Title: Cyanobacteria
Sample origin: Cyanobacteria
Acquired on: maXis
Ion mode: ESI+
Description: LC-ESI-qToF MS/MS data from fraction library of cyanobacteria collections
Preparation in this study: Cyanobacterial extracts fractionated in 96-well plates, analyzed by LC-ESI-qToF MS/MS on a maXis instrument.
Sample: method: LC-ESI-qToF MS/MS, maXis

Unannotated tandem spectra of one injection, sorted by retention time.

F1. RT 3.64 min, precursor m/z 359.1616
peak_list <- data.frame(productMz = c(357.2063, 325.1765, 342.2254, 326.1867, 327.1943, 241.1560, 299.1599, 243.1657, 329.2071, 342.8740, 180.1075, 182.0838, 98.0696, 175.0743, 189.0886, 111.0834, 282.1731, 105.0677, 215.1045, 299.9577, 329.1613, 157.1030, 238.1462, 255.1292, 327.6841, 133.0976, 277.2310, 173.1338, 285.2098, 125.0188, 141.0225, 173.0605, 187.0716, 204.0800, 236.1145, 279.1228),
  relInt = c(100, 65, 44, 41, 41, 39, 36, 35, 34, 34, 34, 32, 31, 30, 30, 29, 29, 29, 29, 29, 29, 28, 28, 28, 27, 27, 27, 26, 26, 26, 26, 26, 26, 26, 26, 26))

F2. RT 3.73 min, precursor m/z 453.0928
peak_list <- data.frame(productMz = c(239.1634, 367.2138, 415.2110, 377.2444, 373.1945, 356.1932, 451.2184, 177.0947, 413.2543, 319.1638, 412.1789, 279.1100, 253.0742, 360.2761, 390.2381, 155.0250, 219.1337, 205.1165, 369.2262, 151.0787, 189.1300, 399.0776, 409.2188, 240.1589, 254.1294, 261.1500, 301.1450, 316.8855, 339.2364, 407.8512, 263.1251, 391.2128, 177.0470, 225.0530, 284.0823, 270.1666),
  relInt = c(100, 95, 62, 61, 49, 46, 44, 41, 40, 39, 39, 39, 38, 38, 38, 37, 36, 34, 34, 33, 33, 33, 33, 32, 32, 32, 32, 32, 32, 32, 31, 31, 30, 30, 30, 29))

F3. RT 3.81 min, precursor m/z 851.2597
peak_list <- data.frame(productMz = c(437.1949, 438.1944, 439.1943, 199.0572, 459.8854, 270.1503, 455.2159, 508.1695, 361.1038, 439.2444, 206.7557, 415.2065, 158.9721, 243.1321, 361.1643, 311.1587, 438.3411, 453.1590, 416.2086, 826.5100, 785.7425, 193.0859, 667.0076, 413.1330, 808.0212, 686.2686, 757.9896, 367.9769, 671.1152, 529.2661, 545.9128, 561.3123, 683.1130, 714.1921, 725.1895),
  relInt = c(100, 36, 13, 9, 8, 8, 8, 8, 8, 8, 8, 8, 7, 7, 7, 7, 7, 7, 7, 7, 7, 6, 6, 6, 6, 6, 6, 6, 6, 6, 6, 6, 6, 6, 6))

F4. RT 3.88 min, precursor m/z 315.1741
peak_list <- data.frame(productMz = c(239.1596, 313.2121, 240.1573, 284.1830, 274.1950, 301.2142, 272.1984, 178.9534, 155.0722, 186.9062, 186.1588, 117.0705, 144.0949, 223.1614, 248.2350, 265.9702, 279.2365, 281.1919, 310.1487, 279.1966, 95.0914, 273.1674, 209.1634, 235.1742, 250.1922, 251.1847, 231.0271, 279.0935, 299.1662, 187.1484, 251.1595, 142.9601, 271.1664, 297.1850, 237.1160, 255.1997),
  relInt = c(100, 54, 17, 14, 13, 13, 13, 12, 12, 12, 12, 11, 11, 11, 11, 11, 11, 11, 11, 11, 11, 10, 10, 10, 10, 10, 10, 9, 9, 9, 9, 9, 9, 9, 9, 9))

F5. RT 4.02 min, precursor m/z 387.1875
peak_list <- data.frame(productMz = c(327.2271, 369.2430, 188.2362, 308.9162, 309.1576, 385.2393, 287.2506, 184.1145, 203.1831, 156.0997, 362.7658, 189.1574, 326.9862, 150.1360, 236.1303, 158.0826, 122.0707, 254.9105, 196.1145, 205.0852, 220.0450, 279.1566, 159.0398, 346.2287, 310.9657, 259.1312, 305.1503, 315.2192, 318.1940, 55.9563, 137.0899, 383.2177, 385.1679, 149.0286, 166.0802, 211.0755),
  relInt = c(100, 39, 32, 32, 32, 31, 30, 29, 29, 28, 28, 27, 27, 26, 26, 26, 25, 25, 24, 24, 24, 24, 24, 24, 23, 23, 23, 23, 23, 22, 22, 22, 22, 22, 22, 22))

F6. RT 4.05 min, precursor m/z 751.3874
peak_list <- data.frame(productMz = c(387.2506, 388.2541, 385.2318, 389.2540, 386.2362, 226.9528, 328.2419, 333.2050, 748.4127, 147.0843, 327.2271, 325.2291, 384.2391, 749.3875, 209.1376, 397.2195, 191.1800, 482.2657, 411.1253, 616.2280, 359.2137, 292.1484, 277.1422, 693.8015, 485.0929, 542.9089, 613.8246, 383.2762, 618.3342, 655.8204, 181.0867, 476.2755, 133.9833, 139.0354, 163.0730, 227.1447),
  relInt = c(100, 28, 15, 10, 10, 7, 7, 6, 6, 6, 6, 5, 5, 5, 5, 5, 5, 5, 5, 5, 5, 5, 4, 4, 4, 4, 4, 4, 4, 4, 4, 4, 4, 4, 4, 4))

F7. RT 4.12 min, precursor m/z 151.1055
peak_list <- data.frame(productMz = c(135.1043, 134.0966, 132.0039, 99.8555, 136.1084, 120.0773, 106.9902, 132.0347, 106.0700, 121.0286, 110.0061, 122.0905),
  relInt = c(100, 45, 23, 16, 16, 16, 13, 12, 11, 11, 11, 11))

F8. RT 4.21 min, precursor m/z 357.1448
peak_list <- data.frame(productMz = c(325.1730, 281.1711, 339.1924, 193.1556, 336.2511, 321.8830, 351.6569, 236.0392, 337.2610, 276.0738, 109.1024, 252.9166, 239.1403, 233.0495, 259.1287, 277.0965, 313.3132, 235.1290, 278.0446, 279.1950, 315.1530, 151.0351, 336.1728, 355.2350, 133.0707, 269.2164, 341.2011, 294.1935, 313.1742, 328.8791, 240.1477, 328.1937, 355.1776, 193.9003, 253.1382, 326.1758),
  relInt = c(100, 40, 40, 32, 31, 26, 26, 25, 25, 25, 24, 24, 24, 23, 23, 23, 23, 22, 22, 22, 22, 21, 21, 21, 20, 20, 20, 20, 20, 20, 20, 20, 20, 19, 19, 19))

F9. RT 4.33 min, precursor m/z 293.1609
peak_list <- data.frame(productMz = c(160.1345, 273.2140, 293.1651, 193.0823, 142.1241, 275.2030, 140.1109, 274.1823, 291.1791, 163.0325, 158.1190, 161.1327, 185.0720, 249.1456, 211.9619, 276.1927, 253.1507, 227.9556, 98.9767, 194.0858, 277.0929, 124.1154, 235.2052, 191.1445, 291.1562, 102.0932, 147.1159, 214.9215, 275.1222, 291.2328, 139.1060, 154.9383, 158.9608, 277.2122, 135.9996, 161.0213),
  relInt = c(100, 70, 55, 41, 39, 39, 32, 31, 31, 30, 29, 29, 29, 29, 28, 28, 26, 25, 25, 24, 24, 24, 24, 23, 23, 22, 22, 22, 22, 22, 22, 22, 22, 22, 21, 20))

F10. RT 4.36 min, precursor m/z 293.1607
peak_list <- data.frame(productMz = c(160.1322, 273.2186, 262.1903, 193.0780, 273.1156, 142.1264, 143.0793, 149.0994, 102.1093, 215.0353, 140.1023, 143.1246, 291.1172, 291.2267, 139.0121, 157.0961, 188.0455, 207.1196, 201.1635, 231.1061, 209.1292, 275.1979, 102.9951, 250.1108, 290.1692, 158.1179, 193.0144, 255.1111, 291.1516, 142.1074, 233.8338, 235.9756, 211.9402),
  relInt = c(100, 43, 25, 22, 21, 20, 20, 20, 19, 18, 18, 18, 18, 17, 16, 16, 16, 16, 15, 15, 15, 15, 15, 14, 14, 14, 14, 14, 14, 14, 14, 14, 12))

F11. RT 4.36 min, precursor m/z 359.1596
peak_list <- data.frame(productMz = c(357.2061, 341.2045, 342.2174, 299.1932, 325.1719, 339.1892, 220.9348, 250.0950, 177.1268, 357.2651, 357.0658, 227.1001, 258.1556, 285.1841, 119.0795, 280.0822, 285.1511, 293.1599, 286.1797, 211.1428, 225.1162, 257.1524, 270.1535, 271.1673, 181.0977, 311.1803, 215.1026, 220.9614, 226.1295, 249.1298, 269.1900, 244.1411, 281.1490, 150.0973, 177.0844, 218.0720),
  relInt = c(100, 43, 39, 32, 20, 17, 16, 16, 14, 14, 13, 13, 13, 13, 12, 12, 12, 12, 12, 11, 11, 11, 11, 11, 11, 11, 10, 10, 10, 10, 10, 10, 10, 10, 10, 10))

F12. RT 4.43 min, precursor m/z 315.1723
peak_list <- data.frame(productMz = c(313.2060, 313.2368, 196.1317, 271.8803, 179.1426, 236.9723, 192.8982, 197.9808, 310.8467, 266.9092, 313.0716, 189.1002, 145.0162, 192.0671, 253.1139, 297.1186, 157.1085, 175.1486, 177.0923, 257.1779, 298.9221, 97.0635, 149.0628, 207.0594, 227.1059, 136.9736, 113.0936, 186.1400, 263.1738, 288.9128, 159.0049, 162.9715, 230.1057, 297.2078, 101.0003, 181.0627),
  relInt = c(100, 44, 36, 35, 33, 33, 32, 32, 30, 30, 30, 29, 28, 28, 28, 28, 28, 28, 28, 28, 28, 26, 26, 26, 26, 25, 24, 24, 24, 24, 23, 23, 23, 23, 23, 23))

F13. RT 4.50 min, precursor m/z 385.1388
peak_list <- data.frame(productMz = c(383.2763, 283.0959, 309.2018, 157.9970, 327.2289, 325.2147, 346.0110, 136.9737, 355.2557, 374.6729, 365.8922, 313.2268, 278.1838, 253.0779, 313.1317, 245.0291, 341.9106, 310.2123, 310.3840, 355.8748, 343.1887, 383.1468, 297.1497, 326.2076, 189.9907, 254.0951, 267.1371, 225.9650, 343.1297, 359.1559, 123.1197, 197.1306, 206.0842, 285.0900, 371.2257, 248.9666),
  relInt = c(100, 33, 20, 18, 13, 12, 12, 9, 8, 8, 8, 8, 8, 8, 7, 7, 7, 7, 7, 7, 7, 7, 7, 7, 7, 7, 7, 6, 6, 6, 6, 6, 6, 6, 6, 6))

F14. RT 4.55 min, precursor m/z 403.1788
peak_list <- data.frame(productMz = c(327.2299, 343.2249, 325.2156, 401.2325, 327.1933, 386.2383, 344.2245, 328.2365, 326.2156, 304.2413, 163.1084, 385.2344, 345.2374, 401.2003, 207.0999, 283.1928, 387.2419, 386.2038, 187.1133, 358.2481, 267.9251, 299.2016, 229.1554, 165.1255, 336.1403, 329.2258, 155.0850, 202.1667, 220.0753, 247.1772, 160.0987, 249.1396, 304.9568, 137.0974, 202.1271, 235.1280),
  relInt = c(100, 92, 56, 30, 28, 25, 24, 21, 20, 19, 18, 18, 17, 16, 15, 15, 14, 13, 13, 13, 12, 12, 12, 11, 11, 11, 10, 10, 10, 10, 10, 10, 10, 10, 10, 10))

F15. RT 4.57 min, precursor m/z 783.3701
peak_list <- data.frame(productMz = c(403.2468, 404.2490, 327.2305, 325.2144, 343.2266, 401.2278, 402.2400, 178.1322, 419.2484, 315.2003, 212.2490, 326.2166, 405.2473, 227.0703, 328.2278, 327.1942, 161.1048, 267.1666, 304.2330, 422.1665, 202.1694, 705.1978, 278.0978, 149.0947, 386.2398, 173.0849, 268.1432, 275.1628, 299.1945, 299.2273, 404.1979, 329.2076, 488.2198, 230.1634, 271.1463, 133.1028),
  relInt = c(100, 25, 23, 16, 11, 10, 8, 8, 8, 8, 7, 7, 7, 7, 7, 6, 6, 6, 6, 6, 6, 6, 5, 5, 5, 5, 5, 5, 5, 5, 5, 5, 5, 5, 5, 5))

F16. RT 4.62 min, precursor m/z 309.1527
peak_list <- data.frame(productMz = c(235.1312, 194.1281, 291.1952, 121.0615, 195.0963, 149.0943, 249.1801, 236.1340, 236.1797, 293.2111, 210.1233, 148.0975, 307.1844, 171.0513, 223.1281, 274.2021, 268.0713, 218.8604, 307.3135, 264.2105, 235.1685, 268.2257, 292.1949, 159.9927, 237.1379, 303.1797, 183.1333, 103.0768, 183.0929, 233.1861, 174.9355, 103.0546, 113.0556, 122.0709, 166.0909, 110.0626),
  relInt = c(100, 95, 83, 80, 60, 51, 43, 35, 33, 30, 29, 28, 27, 26, 23, 23, 23, 22, 22, 21, 21, 21, 21, 20, 20, 20, 20, 19, 19, 19, 19, 18, 18, 18, 18, 18))

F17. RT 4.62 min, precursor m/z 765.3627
peak_list <- data.frame(productMz = c(385.2341, 387.2457, 386.2357, 325.2114, 388.2533, 401.2250, 383.2169, 327.2316, 404.2420, 403.2446, 389.2545, 384.2100, 562.3229, 177.0924, 363.1722, 271.1985, 333.0893, 416.1405, 372.1888, 386.8969, 297.1737, 326.2115, 133.1004, 631.2929, 712.3972, 147.0773, 341.2119, 375.2201, 396.2451, 306.1355, 602.2159, 189.1195, 197.1278, 343.2219, 389.6849, 569.2289),
  relInt = c(100, 21, 20, 17, 15, 13, 8, 7, 7, 7, 6, 6, 6, 5, 5, 5, 5, 5, 5, 5, 4, 4, 4, 4, 4, 4, 4, 4, 4, 4, 4, 4, 4, 4, 4, 4))

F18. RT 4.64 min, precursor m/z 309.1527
peak_list <- data.frame(productMz = c(235.1311, 121.0630, 194.1283, 236.1346, 291.1930, 207.0989, 165.0871, 249.1477, 222.1380, 203.0278, 166.1372, 130.0942, 232.1484, 307.2573, 268.2263, 223.1284, 237.1383, 283.0613, 224.0162, 263.1680, 294.2177, 307.1867, 136.9669, 232.9556, 269.2297, 194.1776, 294.9622, 193.1198, 265.2382, 235.1018, 264.1989, 290.8922, 167.1030, 175.1279, 183.1040, 219.8598),
  relInt = c(100, 31, 21, 19, 19, 15, 14, 14, 12, 11, 11, 11, 11, 11, 10, 10, 10, 9, 9, 9, 9, 9, 9, 9, 9, 8, 8, 8, 8, 8, 8, 8, 8, 8, 8, 8))

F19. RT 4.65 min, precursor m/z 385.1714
peak_list <- data.frame(productMz = c(309.2026, 310.2090, 325.2131, 383.2126, 145.1077, 235.1400, 149.1021, 223.7839, 157.1035, 167.0156, 270.9827, 304.8943, 307.1849, 343.1487, 328.2517, 210.9936, 217.1653, 329.2115, 201.1664, 383.1684, 210.0573, 325.8657, 382.2730, 121.0608, 257.0983, 273.1359, 286.2239, 167.0670, 268.8739, 365.1361, 183.1201, 286.8977, 326.1999, 323.1914, 327.2178, 197.1279),
  relInt = c(100, 70, 67, 57, 52, 47, 46, 43, 42, 42, 41, 41, 41, 41, 40, 39, 39, 39, 36, 36, 34, 34, 34, 33, 33, 33, 33, 32, 32, 32, 31, 31, 31, 30, 30, 28))

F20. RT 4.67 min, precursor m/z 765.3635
peak_list <- data.frame(productMz = c(385.2345, 386.2371, 387.2469, 403.2462, 325.2121, 401.2275, 344.2257, 388.2589, 326.2174, 327.2261, 384.2185, 404.2502, 401.2922, 254.1397, 153.1334, 337.2063, 431.9621, 422.9314, 383.2180, 405.2355, 747.3405, 564.2504, 241.1046, 412.3014, 679.3598, 323.2053, 327.2535, 376.2388, 133.1005, 399.2181, 402.2277, 197.9307, 311.1842, 312.8328, 437.1891, 481.3409),
  relInt = c(100, 30, 23, 11, 9, 8, 5, 5, 4, 4, 4, 4, 3, 3, 3, 3, 3, 3, 3, 3, 3, 3, 3, 3, 3, 3, 3, 3, 2, 2, 2, 2, 2, 2, 2, 2))

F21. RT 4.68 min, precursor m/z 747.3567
peak_list <- data.frame(productMz = c(385.2359, 386.2343, 309.2145, 422.1215, 351.1347, 125.8508, 629.4500, 401.2346, 386.2868, 368.2147, 199.1448, 363.2446, 655.3737, 365.2651, 375.0779, 367.1692, 194.0860, 385.0558, 362.1190, 311.2123, 617.0499, 623.7711, 133.1028, 163.0327, 363.1839, 584.1582, 644.0168, 205.1627, 253.1984, 348.2098, 387.2327, 597.3430, 200.9433, 398.0578, 423.2098, 461.2021),
  relInt = c(100, 50, 13, 13, 12, 11, 11, 11, 10, 10, 10, 10, 10, 9, 9, 9, 9, 9, 8, 8, 8, 8, 8, 8, 8, 8, 8, 8, 8, 8, 8, 8, 7, 7, 7, 7))

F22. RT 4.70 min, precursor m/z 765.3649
peak_list <- data.frame(productMz = c(385.2343, 386.2356, 387.2427, 403.2469, 404.2377, 401.2301, 327.2261, 325.2104, 133.0660, 186.1375, 147.1184, 390.2260, 402.2345, 217.1533, 342.2181, 390.2941, 323.2016, 388.1903, 403.1437, 147.9959, 203.1013, 483.7185, 357.2163, 387.1553, 395.2238, 420.2352, 155.0898, 181.1165, 353.2781, 305.1023, 316.1922, 376.2501, 402.2010, 288.9097, 300.0210, 326.2192),
  relInt = c(100, 29, 15, 15, 14, 13, 10, 9, 5, 5, 5, 5, 5, 5, 5, 5, 5, 5, 5, 5, 5, 5, 4, 4, 4, 4, 4, 4, 4, 4, 4, 4, 4, 4, 4, 4))

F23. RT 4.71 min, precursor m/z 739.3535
peak_list <- data.frame(productMz = c(359.2208, 360.2205, 403.2470, 325.2157, 385.2300, 357.2027, 404.2437, 355.1960, 359.1484, 361.2232, 737.4176, 247.1717, 515.3102, 343.1924, 163.1165, 255.9542, 285.2278, 187.1134, 193.0808, 422.1335, 147.9983, 405.2468, 344.1848, 207.1169, 259.1862, 182.1463, 341.1885, 356.2042, 401.2336, 486.2560, 185.1099, 340.2018, 244.2230, 307.1426, 372.1888, 402.2379),
  relInt = c(100, 18, 12, 8, 7, 7, 7, 6, 5, 5, 5, 4, 4, 4, 4, 4, 4, 4, 4, 4, 4, 4, 4, 4, 4, 4, 4, 4, 4, 4, 3, 3, 3, 3, 3, 3))

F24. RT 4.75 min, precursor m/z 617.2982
peak_list <- data.frame(productMz = c(331.1848, 332.1879, 313.1733, 333.1974, 187.0715, 188.0753, 257.1090, 217.0785, 251.0734, 297.1666, 103.9833, 343.1331, 327.1917, 245.1095, 334.2013, 390.2504, 329.1742, 501.1337, 297.1940, 343.2068, 203.0642, 227.0729, 235.1348, 235.9808, 323.1440, 159.0400, 205.0769, 248.0879, 447.2693, 50.9939, 237.1071, 313.1138, 145.0199, 233.0795, 249.0637, 280.0421),
  relInt = c(100, 59, 15, 12, 12, 11, 10, 10, 8, 8, 7, 7, 7, 7, 7, 7, 7, 7, 7, 7, 6, 6, 6, 6, 6, 6, 6, 6, 6, 6, 6, 6, 6, 6, 6, 6))

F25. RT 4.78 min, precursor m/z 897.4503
peak_list <- data.frame(productMz = c(611.3794, 325.1688, 211.0645, 331.1847, 307.1579, 229.0747, 612.3875, 343.1769, 479.2640, 411.2162, 239.0934, 383.1775, 212.0640, 575.3640, 275.1111, 341.1590, 467.2708, 326.1726, 217.0728, 259.0868, 247.0844, 257.1040, 613.3896, 480.2617, 313.1718, 361.1870, 323.1406, 212.9282, 308.1597, 344.1842, 309.1720, 577.3572, 617.4024, 230.0846, 615.4139, 253.0113),
  relInt = c(100, 78, 72, 66, 62, 51, 48, 48, 26, 23, 22, 19, 17, 17, 17, 17, 16, 14, 13, 13, 12, 12, 12, 12, 11, 11, 10, 10, 9, 9, 8, 8, 8, 8, 8, 8))

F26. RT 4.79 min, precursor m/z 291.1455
peak_list <- data.frame(productMz = c(289.1522, 160.1325, 273.2190, 133.1026, 233.0887, 211.0610, 212.0672, 149.0896, 173.1344, 95.0877, 215.0585, 237.1255, 247.0880, 161.1020, 275.2045, 231.1090, 179.0681, 289.0786, 289.2376, 289.1216, 225.0683, 235.1686, 140.1027, 221.1181, 275.2739, 219.1694, 109.0669, 114.0459, 291.1462, 220.9347, 265.2149),
  relInt = c(100, 99, 60, 58, 56, 55, 44, 42, 42, 39, 38, 37, 36, 36, 36, 35, 33, 33, 33, 33, 32, 32, 31, 30, 30, 30, 29, 29, 28, 27, 27))

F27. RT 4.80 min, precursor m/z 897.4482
peak_list <- data.frame(productMz = c(611.3791, 307.1577, 211.0626, 612.3839, 325.1658, 343.1799, 229.0736, 247.0857, 479.2654, 331.1837, 617.3961, 308.1570, 383.1703, 326.1681, 576.3699, 412.2119, 212.0640, 188.0762, 313.1748, 613.3979, 239.0908, 575.3572, 384.1789, 275.1137, 575.4222, 381.1835, 256.1005, 261.1022, 397.1842, 411.2154, 371.1833, 196.0813, 323.1553, 217.0855, 257.1060, 324.1501),
  relInt = c(100, 89, 77, 66, 63, 60, 52, 39, 35, 33, 25, 24, 24, 22, 21, 20, 19, 17, 16, 16, 14, 14, 14, 14, 13, 13, 13, 13, 12, 12, 12, 11, 11, 11, 11, 11))

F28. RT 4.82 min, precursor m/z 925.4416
peak_list <- data.frame(productMz = c(639.3820, 922.0115, 640.3804, 313.1748, 923.0099, 229.0829, 331.1854, 353.1660, 332.1843, 641.3870, 354.1730, 464.2789, 195.0959, 642.4169, 634.3585, 637.3591, 635.3613, 406.0050, 309.2173, 509.2605, 187.0686, 217.0269, 217.9778, 190.0865, 217.0826, 121.9455, 355.2065, 811.4250, 526.3031, 543.3033, 357.1632, 367.1874, 349.1699, 371.1908, 489.2614, 281.1253),
  relInt = c(100, 84, 50, 47, 28, 28, 26, 21, 16, 15, 13, 13, 12, 11, 11, 11, 10, 10, 10, 9, 9, 9, 9, 9, 9, 8, 8, 8, 8, 8, 8, 8, 8, 8, 8, 8))

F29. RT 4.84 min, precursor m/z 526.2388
peak_list <- data.frame(productMz = c(410.1414, 223.1310, 210.1576, 241.0701, 524.3518, 257.2256, 217.1019, 221.0292, 177.0577, 136.9921, 424.1531, 165.0739, 469.3351, 185.9607, 292.1246, 484.1205, 281.0585, 123.1151, 274.0237, 376.2379, 496.3116, 523.4044, 238.1131, 325.1574, 356.1108, 507.2371, 133.9625, 411.1334, 178.0786, 364.1317, 402.2365, 147.0119, 468.1373, 224.1346, 234.0587, 269.0982),
  relInt = c(100, 83, 68, 65, 65, 64, 63, 63, 60, 59, 58, 57, 57, 56, 56, 56, 54, 53, 53, 53, 53, 53, 52, 52, 52, 52, 51, 51, 49, 49, 49, 48, 48, 47, 47, 47))

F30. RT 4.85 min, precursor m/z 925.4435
peak_list <- data.frame(productMz = c(639.3785, 922.0102, 640.3823, 313.1749, 331.1865, 923.0162, 353.1674, 229.0799, 537.2701, 205.0816, 641.3856, 354.1670, 188.0771, 245.0723, 268.1395, 332.1858, 526.3135, 314.1760, 479.2749, 355.1853, 519.2789, 217.0833, 635.3669, 508.2595, 559.3338, 327.1559, 357.1556, 642.3973, 214.0906, 366.3489, 617.3958, 199.0650, 307.1511, 459.1605, 365.1653, 634.3524),
  relInt = c(100, 37, 31, 29, 28, 23, 16, 12, 11, 11, 10, 8, 7, 7, 7, 6, 5, 5, 5, 5, 5, 5, 5, 5, 5, 4, 4, 4, 4, 4, 4, 4, 4, 4, 4, 4))

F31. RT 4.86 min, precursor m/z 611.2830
peak_list <- data.frame(productMz = c(307.1568, 325.1695, 229.0742, 211.0631, 343.1813, 247.0829, 326.1715, 308.1632, 383.1707, 344.1780, 181.0569, 479.2711, 309.1663, 217.0720, 384.1750, 609.3524, 323.1528, 341.1677, 295.1630, 215.0585, 323.1293, 309.2011, 213.0727, 230.0797, 171.0693, 212.0674, 494.2384, 341.2101, 343.1349, 225.0761, 199.0593, 277.1455, 278.1502, 371.1715, 592.3505, 492.2767),
  relInt = c(100, 98, 90, 68, 51, 46, 24, 19, 19, 16, 15, 13, 12, 11, 10, 10, 8, 8, 7, 7, 7, 7, 7, 7, 6, 6, 6, 6, 6, 6, 6, 6, 6, 6, 5, 5))

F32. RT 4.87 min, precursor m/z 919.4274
peak_list <- data.frame(productMz = c(633.3668, 639.3769, 331.1878, 313.1755, 526.3304, 347.1541, 634.3758, 343.1401, 417.1568, 349.1676, 539.2706, 597.3322, 405.1506, 635.3766, 327.1310, 790.0038, 406.1440, 501.2480, 527.3340, 370.1294, 229.0433, 257.0916, 121.9564, 477.2619, 509.2155, 503.2488, 636.3957, 269.1146, 201.0255, 345.1633, 486.2659, 203.0471, 213.0843, 311.1870, 354.0522, 174.0677),
  relInt = c(100, 39, 30, 30, 26, 26, 24, 24, 22, 21, 21, 20, 20, 20, 18, 18, 17, 17, 17, 16, 15, 15, 15, 15, 14, 14, 14, 13, 13, 13, 13, 12, 12, 12, 12, 12))

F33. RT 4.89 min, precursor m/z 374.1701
peak_list <- data.frame(productMz = c(164.1074, 346.2371, 347.2397, 331.1524, 285.1334, 162.0911, 153.0912, 359.2724, 273.1253, 313.1314, 199.1500, 165.1098, 291.1970, 295.1905, 135.1167, 310.1278, 311.1099, 125.0971, 146.0605, 153.0518, 175.1433, 195.1044, 284.1396, 372.0425, 251.2070, 296.1897, 371.2120, 109.1022, 133.0865, 149.0861, 309.1509, 167.0717, 342.2121, 333.1948),
  relInt = c(100, 36, 23, 10, 9, 9, 8, 8, 8, 8, 7, 7, 7, 7, 7, 7, 7, 6, 6, 6, 6, 6, 6, 6, 6, 6, 6, 6, 6, 6, 6, 6, 6, 5))

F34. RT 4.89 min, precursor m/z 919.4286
peak_list <- data.frame(productMz = c(633.3589, 405.1506, 634.3671, 639.3829, 501.2534, 229.0796, 790.2793, 307.1597, 635.3741, 349.1651, 185.0176, 616.3469, 343.1773, 313.1715, 325.1719, 539.2478, 418.1234, 188.0808, 526.3267, 597.3408, 217.0901, 261.1150, 269.2061, 537.2164, 467.2725, 519.2675, 417.1523, 365.1655, 387.1470, 403.1472, 483.2104, 887.5666, 401.1200, 487.2388, 55.9891, 245.0537),
  relInt = c(100, 55, 47, 42, 30, 23, 21, 20, 20, 20, 20, 20, 19, 18, 18, 18, 17, 17, 17, 17, 16, 16, 16, 16, 16, 15, 15, 14, 14, 14, 14, 14, 14, 14, 14, 13))

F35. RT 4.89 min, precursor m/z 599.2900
peak_list <- data.frame(productMz = c(309.2026, 310.2057, 207.0986, 311.2097, 208.1017, 313.1727, 291.1957, 150.0972, 149.0959, 312.2045, 314.1828, 195.0961, 308.1720, 203.1095, 292.2132, 123.8759, 185.1909, 296.9162, 209.1060, 171.0199, 265.1370, 287.1936, 177.0869, 273.1812, 325.1755, 234.1958, 578.4423, 207.9910, 229.0834, 331.1968, 597.3564, 118.0956, 150.0143, 293.2108, 329.1167, 482.3622),
  relInt = c(100, 85, 80, 25, 17, 12, 8, 7, 6, 6, 6, 5, 5, 5, 5, 5, 4, 4, 4, 4, 4, 4, 4, 4, 4, 4, 4, 4, 4, 4, 4, 4, 4, 4, 4, 4))

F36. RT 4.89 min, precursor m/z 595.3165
peak_list <- data.frame(productMz = c(309.2046, 207.0987, 310.2078, 208.1028, 311.2094, 291.1898, 149.0947),
  relInt = c(100, 38, 23, 5, 3, 3, 3))

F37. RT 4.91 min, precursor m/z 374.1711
peak_list <- data.frame(productMz = c(164.1064, 346.2346, 347.2431, 229.0726, 165.1084, 237.0889, 178.1108, 50.0097, 190.0905, 267.0135, 220.1340, 235.1316, 247.0968, 372.1504, 349.1833, 309.1687, 231.1364, 358.3606, 362.1907, 131.0855, 149.0557, 319.1467, 215.1404, 331.1817, 359.1408, 95.0858, 334.0270, 125.9444, 181.0522, 248.1728, 291.3196, 305.1753, 127.1107, 128.0637, 345.2896, 325.1622),
  relInt = c(100, 66, 25, 17, 14, 12, 12, 11, 10, 9, 9, 9, 8, 8, 8, 8, 8, 8, 8, 8, 8, 8, 7, 7, 7, 7, 7, 7, 7, 7, 7, 7, 7, 7, 7, 7))

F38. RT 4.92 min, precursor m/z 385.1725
peak_list <- data.frame(productMz = c(309.2040, 207.0992, 310.2087, 206.0940, 229.0718, 269.2097, 277.2222, 208.1065, 213.1776, 292.2034, 154.0729, 167.0771, 218.1632, 289.1533, 178.0975, 368.3901, 311.2085, 105.0418, 299.1358, 342.1462, 383.1812, 227.1361, 309.1128, 382.3386, 211.0645, 121.0989, 166.1010, 327.2362, 379.1700, 163.1190, 197.1139, 365.1583, 137.0250, 238.0428, 307.1601, 139.0192),
  relInt = c(100, 48, 8, 7, 7, 6, 6, 5, 5, 5, 5, 5, 5, 5, 4, 4, 4, 4, 4, 4, 4, 4, 4, 4, 4, 4, 4, 4, 4, 4, 4, 4, 3, 3, 3, 3))

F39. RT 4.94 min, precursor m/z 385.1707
peak_list <- data.frame(productMz = c(309.2043, 207.0979, 310.2037, 211.0626, 247.0859, 208.0988, 383.2376, 195.1017, 235.1378, 271.1393, 113.1169, 99.0776, 217.1120, 383.2083, 153.1232, 288.1151, 209.1032, 245.0507, 251.2038, 365.0781, 178.0920, 230.0815, 348.2612, 105.0723, 135.1190, 263.1351, 154.0826, 289.0717, 333.0999, 199.0462, 299.1699, 309.9527, 355.1541, 155.1045, 179.0387, 279.1869),
  relInt = c(100, 44, 20, 7, 6, 6, 6, 4, 4, 4, 4, 4, 4, 4, 3, 3, 3, 3, 3, 3, 3, 3, 3, 3, 3, 3, 3, 3, 3, 3, 3, 3, 3, 3, 3, 3))

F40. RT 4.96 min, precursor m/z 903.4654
peak_list <- data.frame(productMz = c(331.1843, 617.3962, 229.0795, 313.1753, 332.1887, 526.3243, 618.4012, 217.0813, 314.1751, 619.4019, 230.0824, 211.0634, 309.2001, 612.3810, 327.1689, 315.1769, 527.3275, 215.0580, 241.0713, 615.3621, 481.2784, 480.2667, 218.0805, 613.3795, 383.1801, 326.1699, 309.1594, 223.2149, 249.0823, 308.1833, 599.3906, 227.0547, 481.2392, 619.4678, 355.1650, 479.2716),
  relInt = c(100, 50, 45, 34, 25, 20, 17, 12, 8, 7, 6, 6, 6, 6, 5, 5, 4, 4, 4, 4, 4, 3, 3, 3, 3, 3, 3, 3, 3, 3, 3, 2, 2, 2, 2, 2))
